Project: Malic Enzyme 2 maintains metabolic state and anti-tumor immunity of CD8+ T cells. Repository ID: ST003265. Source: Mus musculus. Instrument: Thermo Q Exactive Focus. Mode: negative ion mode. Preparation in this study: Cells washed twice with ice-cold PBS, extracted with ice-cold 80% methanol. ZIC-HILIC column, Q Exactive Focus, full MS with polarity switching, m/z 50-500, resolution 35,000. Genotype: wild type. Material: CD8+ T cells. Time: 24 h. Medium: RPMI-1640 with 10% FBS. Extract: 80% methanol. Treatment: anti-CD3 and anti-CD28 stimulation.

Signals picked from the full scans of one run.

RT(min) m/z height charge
25.07 310.903 3.1e6 -
25.09 370.870 2.7e6 1
25.13 94.981 2.1e7 -
25.16 173.958 2.8e6 1
25.18 172.958 2.7e7 1
25.18 94.981 2.6e7 -
25.18 155.002 3.9e6 1
25.19 119.017 1.3e7 -
25.19 154.948 9.5e6 -
25.19 166.984 2.4e6 1
25.21 256.962 2.7e6 -
25.24 119.017 1.5e7 -
25.24 76.970 5.8e6 -
25.24 173.958 2.4e6 -
25.27 106.041 4.5e6 -
25.36 199.171 2.9e6 1
25.39 141.017 7.2e6 -
25.41 119.017 1.6e7 -
25.41 114.936 2.4e6 -
25.48 76.970 4.9e6 -
25.48 106.041 3.8e6 -
25.50 94.981 2.4e7 -
25.52 196.995 9.3e6 -
25.53 94.981 2.6e7 -
25.56 227.202 2.9e6 1
25.59 114.936 3.1e6 -
25.61 94.981 2.4e7 -
25.61 119.017 1.8e7 -
25.62 283.265 3.7e7 1
25.64 255.234 5.1e7 1
25.64 325.185 1.1e7 1
25.64 311.169 5.6e6 1
25.64 339.201 5.1e6 1
25.64 281.249 4.9e6 1
25.64 279.233 3.8e6 1
25.67 155.002 3.1e6 -
25.68 119.017 1.8e7 -
25.68 154.948 7.6e6 -
25.68 76.970 5.9e6 -
25.70 94.981 2.6e7 -
25.74 94.981 2.0e7 -
25.76 119.017 1.5e7 -
25.79 119.017 1.4e7 -
25.80 94.981 1.9e7 -
25.82 76.970 4.3e6 -
